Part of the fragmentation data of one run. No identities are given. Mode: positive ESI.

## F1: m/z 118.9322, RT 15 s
mass,Abund [%]
62.9284,100
64.9264,35
65.0382,8
67.0534,8
70.0645,5
71.9286,6
73.0285,7
77.0378,18
79.0530,10
89.0589,5
90.9753,11
91.0534,15
105.0669,6
107.0481,7
112.8951,6

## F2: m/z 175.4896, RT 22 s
mass,Abund [%]
62.0593,10
62.9283,13
64.9271,6
65.0373,6
67.0536,17
69.0697,8
71.0481,5
73.0278,11
77.0378,18
79.0534,16
80.0538,3
80.9469,11
81.0690,42
82.0716,5
82.9443,7
83.0490,5
83.0841,4
84.0800,58
85.0651,6
87.0426,7
89.0590,7
90.9757,23
91.0532,9
93.0688,5
95.0845,9
99.0438,12
101.0220,5
102.0906,100
103.0938,7
115.0385,5
115.0510,4
123.1160,23
128.1051,7
145.0489,7
158.9627,11
159.0641,7

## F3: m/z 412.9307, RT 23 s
mass,Abund [%]
62.0592,7
65.0378,3
67.0535,9
69.0693,3
70.0641,3
73.0278,5
77.0377,6
79.0531,8
80.9471,6
81.0695,37
82.0722,3
84.0802,45
85.0640,5
87.0429,5
89.0591,8
90.9760,7
91.0531,4
93.0684,2
95.0849,6
99.0433,11
102.0907,100
103.0934,6
107.0840,2
115.0381,7
123.1158,20
124.1166,2
128.1054,6
145.0483,5
158.9627,3
159.0641,6
166.1569,5
184.1688,6
202.1065,11
216.1218,10
216.9216,5
226.9503,9

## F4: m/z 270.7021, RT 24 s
mass,Abund [%]
62.0536,10
65.0313,2
67.0469,9
69.0619,3
70.0579,2
73.0209,5
77.0304,3
79.0458,6
80.9391,5
81.0613,30
82.0616,2
84.0719,52
85.0557,6
85.0740,3
87.0350,5
89.0502,6
90.9670,5
91.0444,2
93.0593,2
95.0750,5
99.0333,9
102.0807,100
103.0835,5
115.0267,5
123.1038,20
124.1065,2
128.0934,5
145.0340,4
146.0820,3
159.0486,5
166.1414,5
184.1497,4
202.0863,9
216.1006,10
216.8996,2
226.9270,3

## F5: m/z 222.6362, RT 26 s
mass,Abund [%]
62.0542,9
65.0319,4
67.0479,14
69.0631,5
71.0430,3
73.0213,7
77.0310,6
79.0472,9
80.9401,9
81.0621,33
82.9370,3
84.0728,52
85.0570,6
85.0762,3
87.0357,7
89.0518,7
90.9679,8
91.0456,5
93.0611,4
95.0761,6
99.0345,8
102.0817,100
103.0852,4
115.0286,7
123.0303,3
123.1052,19
124.1079,3
128.0945,6
133.0743,3
145.0359,5
159.0500,7
166.1426,5
184.1526,4
202.0883,10
216.1033,11
216.9026,3

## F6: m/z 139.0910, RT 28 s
mass,Abund [%]
62.0596,15
65.0382,11
67.0538,24
69.0688,9
70.0642,7
71.0490,9
73.0275,10
77.0381,23
79.0533,26
80.9473,41
81.0693,57
82.0687,5
82.9441,18
83.0841,4
84.0803,73
85.0641,14
87.0431,19
88.9766,6
89.0586,9
90.9749,11
91.0531,23
93.0697,9
95.0847,17
96.9209,10
97.0641,6
99.0433,27
101.0236,5
102.0905,100
103.0935,7
107.0850,5
115.0378,21
115.0526,7
123.1162,28
128.0864,7
128.1055,7
133.0854,7

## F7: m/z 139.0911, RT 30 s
mass,Abund [%]
62.0594,16
62.9288,9
65.0379,8
67.0536,19
71.9289,5
72.9378,7
77.0386,14
79.0532,9
80.9473,21
81.0691,49
82.9439,9
84.0802,56
84.9583,5
85.0640,7
91.0534,11
95.0848,11
96.9210,16
98.9176,7
99.0430,17
101.0214,5
102.0903,100
112.8950,7
123.1160,22
128.1068,7

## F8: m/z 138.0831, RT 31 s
mass,Abund [%]
60.0438,3
62.0598,8
62.9289,5
65.0386,5
67.0539,9
69.0687,4
70.0654,3
71.9289,3
73.0287,5
77.0380,11
79.0536,15
80.9468,9
81.0693,50
82.0703,4
82.9447,3
84.0802,73
85.0644,6
85.0829,3
87.0432,3
91.0528,6
93.0692,3
95.0846,9
96.9209,5
98.9174,3
99.0433,18
101.0218,7
102.0907,100
103.0941,8
110.0956,3
112.8951,6
115.0381,5
123.1156,28
123.9391,3
124.1162,3
128.0864,5
128.1059,6

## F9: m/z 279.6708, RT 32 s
mass,Abund [%]
60.0439,2
62.0595,7
62.9289,2
65.0378,3
67.0538,10
69.0694,4
70.0652,3
73.0281,3
77.0382,8
79.0541,8
81.0695,43
82.0726,3
84.0803,57
85.0647,6
85.0835,4
87.0435,3
91.0534,3
95.0846,8
99.0434,14
101.0226,4
102.0908,100
103.0938,5
110.0950,3
115.0388,5
123.1163,23
124.1184,3
128.1061,4
145.0484,13
159.0648,5
166.1579,2
184.1684,3
202.1066,14
216.1215,8

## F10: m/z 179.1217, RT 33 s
mass,Abund [%]
62.0598,6
62.9284,9
64.9262,4
65.0381,5
67.0532,11
69.0693,5
70.0645,3
73.0281,2
77.0376,11
79.0538,12
81.0694,45
82.0716,3
84.0803,66
85.0649,4
85.0839,4
86.0599,3
87.0430,6
89.0596,4
90.9775,3
91.0534,4
95.0840,6
99.0436,16
100.0745,3
101.0235,5
102.0907,100
103.0935,4
105.0675,2
110.0954,3
115.0387,6
123.1159,29
124.1185,3
128.1062,5
145.0486,13
159.0644,7
166.1566,4
168.1366,4

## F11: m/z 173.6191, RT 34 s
mass,Abund [%]
62.0595,9
62.9284,24
64.9265,10
65.0381,6
67.0538,15
69.0329,5
69.0690,7
71.0491,5
73.0277,7
77.0381,15
79.0530,13
80.9466,4
81.0695,67
82.0713,6
84.0802,77
85.0639,4
85.0841,4
86.0598,5
87.0433,6
89.0589,7
91.0538,6
93.0686,6
95.0846,12
99.0436,26
100.1118,4
101.0223,7
102.0907,100
103.0926,5
115.0389,11
123.1156,35
124.1200,4
128.1051,6
145.0484,19
159.0642,17
166.1579,4
168.1367,5

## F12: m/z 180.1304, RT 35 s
mass,Abund [%]
62.0597,8
62.9284,31
64.9264,12
65.0376,8
67.0537,15
69.0684,7
70.0654,7
73.0277,7
77.0382,18
79.0537,16
80.0518,4
80.9478,5
81.0695,58
82.0720,5
84.0804,70
85.0642,5
85.0839,6
87.0430,7
89.0592,5
90.9751,5
91.0536,8
93.0691,4
95.0853,9
99.0430,31
100.1105,4
101.0221,5
102.0907,100
103.0945,5
115.0388,21
123.1162,36
124.1188,4
128.1062,4
145.0482,19
159.0646,17
166.1583,5
168.1363,8

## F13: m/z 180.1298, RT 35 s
mass,Abund [%]
62.0596,11
62.9287,31
64.9268,14
65.0383,8
67.0540,19
69.0687,9
70.0648,7
72.9366,5
73.0279,6
77.0384,28
79.0536,13
81.0695,59
82.0705,6
84.0804,76
85.0647,5
85.0818,5
86.0603,4
87.0442,7
89.0576,7
90.9755,6
91.0523,11
95.0847,14
99.0436,29
100.0750,5
100.1111,5
101.0231,7
102.0907,100
105.0688,5
115.0385,18
123.1162,39
124.1183,5
128.1063,6
145.0488,20
159.0645,22
166.1588,5
168.1371,6

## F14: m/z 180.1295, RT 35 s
mass,Abund [%]
62.0596,8
62.9284,44
64.9267,16
65.0372,9
67.0540,19
69.0686,7
70.0642,7
73.0277,7
77.0382,20
79.0534,16
80.0485,5
81.0692,59
82.0717,5
84.0800,70
85.0641,4
87.0435,10
89.0592,7
90.9759,8
91.0544,14
93.0690,6
95.0840,11
98.0597,4
99.0437,31
100.0740,5
100.1110,4
101.0232,8
102.0908,100
103.0944,6
107.0489,6
115.0382,15
123.1156,41
124.1189,6
128.1058,5
145.0493,23
159.0643,23
168.1378,7

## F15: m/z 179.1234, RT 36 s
mass,Abund [%]
62.0597,5
62.9286,35
64.9264,14
65.0381,11
67.0538,23
69.0700,8
70.0648,5
72.9362,5
73.0278,4
77.0379,21
79.0544,12
80.0495,4
81.0694,54
82.0693,4
83.0495,4
83.0831,4
84.0804,70
85.0650,6
85.0840,6
87.0430,10
89.0591,5
90.9759,7
91.0534,9
95.0842,12
99.0436,27
100.1110,8
101.0220,5
102.0907,100
115.0383,12
123.0787,6
123.1162,37
124.1174,5
145.0486,22
159.0646,13
166.1565,4
168.1370,4

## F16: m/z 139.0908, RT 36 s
mass,Abund [%]
62.0596,5
62.9283,40
64.9271,17
65.0377,11
67.0538,16
69.0693,5
70.0648,6
73.0276,4
77.0380,26
78.0463,4
79.0536,15
80.0521,5
80.9486,5
81.0692,61
82.0729,6
84.0805,66
85.0639,5
85.0839,4
86.0591,7
87.0438,10
89.0587,10
90.9763,10
91.0542,10
93.0678,5
95.0847,9
99.0431,33
100.0755,5
100.1106,4
101.0238,8
102.0907,100
103.0938,5
110.0944,4
112.8954,6
115.0393,19
123.1161,37
128.1062,5

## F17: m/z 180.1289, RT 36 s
mass,Abund [%]
62.0602,4
62.9284,42
64.9264,15
65.0381,8
67.0537,22
69.0695,7
70.0637,9
72.9363,6
73.0286,4
77.0383,21
79.0543,20
81.0690,52
82.0730,5
84.0802,81
85.0640,6
85.0819,4
87.0437,4
89.0594,7
90.9760,5
91.0539,8
93.0689,7
95.0843,9
96.9216,6
99.0431,23
100.0458,4
102.0907,100
105.0699,5
112.8937,4
115.0384,15
123.1162,35
124.1184,5
128.1078,4
145.0488,17
159.0641,14
166.1577,4
168.1365,6

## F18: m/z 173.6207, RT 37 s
mass,Abund [%]
62.0596,9
62.9286,63
64.9268,25
65.0373,8
67.0540,26
69.0687,10
70.0644,7
71.0485,5
72.9368,5
73.0287,8
77.0379,23
79.0538,21
80.0493,5
80.9478,5
81.0694,72
84.0803,100
85.0633,6
87.0437,10
89.0602,11
90.9745,15
91.0536,15
95.0852,12
99.0430,32
100.0746,5
100.1110,5
101.0232,11
102.0903,93
112.8960,6
115.0386,16
123.1160,46
124.1175,7
128.1061,14
139.9137,6
145.0482,33
159.0649,24
166.1579,8

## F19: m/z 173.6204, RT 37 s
mass,Abund [%]
62.0599,13
62.9284,57
64.9270,25
65.0381,13
67.0533,22
69.0685,10
71.0498,5
72.9367,6
73.0278,8
77.0381,32
79.0534,17
80.0502,5
80.9467,6
81.0694,63
84.0801,76
85.0667,4
87.0432,8
89.0598,7
90.9752,10
91.0530,12
95.0848,12
99.0438,30
100.0735,5
100.1117,5
101.0225,9
102.0908,100
103.0938,8
105.0682,8
115.0381,16
123.0806,5
123.1156,43
145.0485,16
159.0648,12
166.1593,5

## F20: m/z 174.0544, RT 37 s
mass,Abund [%]
62.9285,71
64.9269,35
65.0375,10
67.0537,26
69.0680,5
70.0643,7
72.9373,7
73.0279,7
77.0380,28
79.0532,12
80.9478,6
81.0691,57
84.0802,88
84.9591,6
85.0826,5
87.0438,8
89.0600,7
90.9751,11
91.0528,9
95.0849,11
99.0437,26
101.0219,5
102.0907,100
103.0945,7
107.0472,5
110.0949,5
115.0384,17
120.0809,6
123.1154,52
128.1069,6
145.0485,17
159.0636,19

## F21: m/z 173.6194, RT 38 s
mass,Abund [%]
62.0594,9
62.9287,74
64.9271,31
64.9771,6
65.0374,13
67.0534,20
68.0502,6
69.0698,10
70.0649,6
72.9362,6
73.0268,7
77.0381,31
79.0536,16
81.0694,67
82.0684,7
84.0804,88
85.0635,7
87.0434,8
89.0592,11
90.9760,12
91.0545,15
93.0580,5
93.0687,7
95.0844,17
99.0430,26
101.0213,8
102.0907,100
110.0957,7
112.8964,7
115.0387,15
123.1162,48
128.1062,8
145.0489,23
159.0647,19
166.1591,6

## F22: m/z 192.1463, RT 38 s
mass,Abund [%]
60.0809,7
62.9287,82
64.9263,33
65.0385,9
67.0538,25
69.0695,10
70.0647,10
72.9360,7
77.0377,26
79.0536,21
81.0696,61
82.0695,7
84.0802,91
85.0632,6
87.0431,12
89.0594,9
90.9767,12
91.0531,16
94.0647,6
95.0847,11
99.0434,32
101.0210,10
102.0907,100
112.8941,5
115.0379,15
115.0494,7
123.1161,50
128.1058,6
145.0493,22
159.0647,24
166.1571,8
184.1707,6

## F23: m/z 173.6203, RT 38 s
mass,Abund [%]
62.0594,7
62.9285,71
64.9266,34
65.0385,11
67.0540,22
69.0695,14
70.0655,6
73.0275,10
77.0380,20
79.0529,16
81.0697,71
84.0801,86
85.0629,7
87.0429,9
90.9758,13
91.0536,13
93.0685,5
95.0855,11
99.0432,29
102.0908,100
103.0932,8
112.8940,6
115.0396,18
123.1159,44
128.1059,8
145.0489,19
159.0644,18
166.1581,9

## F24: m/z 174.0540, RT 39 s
mass,Abund [%]
62.9285,83
64.9270,37
65.0377,17
67.0535,20
69.0692,9
73.0273,7
77.0381,32
79.0538,21
80.9483,6
81.0695,80
82.0702,9
83.0494,6
83.0847,9
84.0798,77
84.9592,6
89.0590,11
90.9753,16
91.0539,19
93.0697,12
95.0850,7
99.0434,31
102.0904,100
103.0950,10
110.0945,8
112.8946,6
115.0384,21
122.9228,6
123.1160,50
124.1197,7
128.1046,10
145.0491,25
159.0649,20
166.1564,10

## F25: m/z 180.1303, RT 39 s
mass,Abund [%]
62.0601,8
62.9283,91
64.9266,39
65.0376,13
67.0537,25
69.0689,7
70.0646,9
77.0378,37
79.0535,21
80.9469,6
81.0695,77
84.0804,82
87.0438,11
89.0596,10
90.9760,11
91.0545,17
93.0685,7
95.0852,18
99.0425,30
101.0216,7
102.0905,100
107.0477,8
110.0927,6
112.8945,6
115.0383,22
123.1159,58
128.1041,6
143.0927,6
145.0485,23
159.0641,21

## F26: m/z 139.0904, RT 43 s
mass,Abund [%]
62.0592,6
62.9286,100
64.9266,43
65.0391,8
67.0532,16
69.0694,7
71.9270,6
77.0380,32
79.0522,9
81.0696,40
82.0701,6
83.0843,5
84.0803,56
87.0433,12
89.0592,7
90.9768,13
91.0547,11
93.0677,7
95.0844,8
96.0800,6
99.0437,19
101.0229,7
102.0907,83
115.0379,11
123.1164,31
128.1054,6

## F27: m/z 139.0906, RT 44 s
mass,Abund [%]
62.0592,8
62.9284,100
64.9266,33
65.0380,11
67.0535,11
69.0692,8
77.0385,27
79.0535,13
81.0694,43
83.0501,6
84.0797,44
89.0583,7
90.9759,15
91.0532,8
93.0676,6
95.0851,9
99.0430,19
101.0219,5
102.0904,69
106.0652,7
115.0377,12
115.0499,6
123.1157,33

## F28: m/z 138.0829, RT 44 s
mass,Abund [%]
60.0435,5
62.9286,100
64.9266,30
65.0376,8
67.0533,15
72.9359,9
73.0274,6
77.0383,20
79.0537,9
80.9468,5
81.0693,35
84.0801,43
89.0578,7
90.9760,12
91.0530,13
95.0841,7
99.0421,17
102.0904,56
105.0681,5
115.0377,11
115.0518,6
123.1160,22
128.1046,5

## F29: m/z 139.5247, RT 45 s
mass,Abund [%]
62.9283,100
64.9265,37
65.0385,10
67.0537,17
77.0381,25
79.0532,16
80.9469,7
81.0693,41
84.0802,55
89.0590,9
91.0537,21
93.0691,6
95.0842,9
99.0433,19
102.0908,67
106.9496,5
115.0377,8
123.0790,6
123.1161,27

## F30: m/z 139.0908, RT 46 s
mass,Abund [%]
62.0598,6
62.9285,100
64.9264,36
65.0379,6
67.0533,18
69.0693,11
72.9359,11
77.0378,20
79.0535,15
81.0691,41
84.0797,49
87.0430,6
90.9765,11
91.0540,15
95.0853,8
99.0431,21
102.0906,55
112.8927,8
115.0376,15
123.1161,31

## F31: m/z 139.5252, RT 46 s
mass,Abund [%]
62.9285,100
64.9266,40
65.0379,11
67.0542,9
71.0497,5
77.0380,21
79.0542,16
81.0692,43
84.0800,44
85.0833,5
87.0432,6
89.0585,6
90.9750,6
91.0536,10
95.0840,11
99.0433,26
102.0905,66
105.0698,6
107.0496,7
115.0386,10
115.0508,5
123.1152,24

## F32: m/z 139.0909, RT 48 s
mass,Abund [%]
62.0594,6
62.9284,100
64.9262,46
65.0391,6
67.0535,13
68.0488,11
72.9366,9
77.0379,33
79.0530,14
80.9474,6
81.0691,49
84.0800,46
84.9612,6
87.0440,9
90.9759,13
91.0532,16
95.0834,11
99.0434,31
102.0909,57
107.0477,7
115.0395,11
123.1163,31

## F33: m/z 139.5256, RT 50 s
mass,Abund [%]
62.9283,100
64.9262,41
65.0379,11
67.0538,21
67.9345,6
69.0698,9
72.9369,10
73.0276,5
77.0383,26
79.0539,18
81.0693,33
84.0801,37
90.9765,13
91.0533,15
93.0679,8
95.0855,8
99.0423,15
102.0911,54
107.0483,6
115.0382,6
115.0509,6
123.1154,27

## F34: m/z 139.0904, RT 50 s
mass,Abund [%]
62.0594,5
62.9284,100
64.9268,36
65.0380,8
67.0535,14
77.0376,23
78.0428,5
79.0534,6
81.0694,22
83.0849,6
84.0806,32
89.0582,6
90.9755,11
91.0539,15
95.0847,8
99.0432,7
102.0900,41
107.0822,5
115.0404,11
123.1152,20

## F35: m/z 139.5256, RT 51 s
mass,Abund [%]
62.9285,100
64.9267,37
65.0376,8
67.0538,17
69.0688,10
70.0648,8
71.9300,6
72.9370,7
77.0382,24
79.0533,14
80.9476,8
81.0693,29
84.0800,26
84.9591,7
90.9762,10
91.0535,14
93.0686,8
95.0839,9
99.0435,10
102.0910,50
105.0697,5
107.0478,8
115.0403,9
123.1160,24

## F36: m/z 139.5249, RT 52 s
mass,Abund [%]
62.9286,100
64.9267,45
65.0374,11
67.0538,10
69.0703,6
70.0634,7
71.0478,6
77.0385,29
79.0537,19
81.0689,33
84.0803,36
84.9600,5
90.9756,12
91.0531,11
95.0838,8
99.0438,8
102.0907,39
103.0937,6
107.0863,7
123.1154,22
125.0969,5

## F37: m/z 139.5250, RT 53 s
mass,Abund [%]
62.9284,100
64.9264,30
65.0386,7
67.0538,13
69.0685,7
72.9367,6
73.0271,7
77.0381,27
79.0538,13
81.0692,19
84.0802,24
89.0600,9
90.9756,8
91.0533,15
93.0689,6
95.0842,10
99.0427,8
102.0910,42
106.9510,5
107.0475,6
123.1156,19
128.1069,6

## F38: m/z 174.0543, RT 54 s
mass,Abund [%]
62.9284,100
64.9263,48
65.0385,6
67.0540,16
69.0679,7
70.0642,6
71.9287,6
72.9355,6
73.0280,7
77.0381,31
79.0537,14
80.0500,6
81.0691,33
84.0798,29
84.9591,6
89.0580,7
90.9760,10
91.0529,14
93.0689,8
95.0861,6
96.9214,7
99.0434,7
102.0907,54
105.0679,6
107.0842,6
123.1145,26
139.9144,8
145.0484,8
158.9633,7

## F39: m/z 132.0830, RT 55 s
mass,Abund [%]
62.0591,6
62.9285,100
64.9265,42
65.0375,6
67.0537,12
69.0694,6
71.0489,6
72.9368,8
73.0281,6
77.0379,30
79.0538,12
81.0691,21
84.0800,22
90.9769,8
91.0531,14
95.0864,7
96.9201,5
99.0425,11
102.0903,46
107.0846,11
123.1153,21

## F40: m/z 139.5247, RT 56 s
mass,Abund [%]
62.9286,100
64.9267,38
65.0379,6
67.0537,16
71.9283,5
77.0381,26
79.0534,17
81.0684,25
84.0802,31
89.0590,8
90.9748,9
91.0538,17
93.0698,6
99.0444,7
102.0908,33
105.0683,7
107.0835,6
123.1161,17

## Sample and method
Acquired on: 6540 Q-TOF LC/MS
Preparation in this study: Purified toxin standards analysed by reverse-phase LC-MS/MS on an Agilent 6540 Q-TOF.
Study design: Each run is a single purified toxin, so there are no biological comparison groups.
Sample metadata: run type: standard; material: azaspiracid AZA-9
Title: MetaboLights MTBLS599 - GNPS Marine toxins spectral database for dereplication purpose
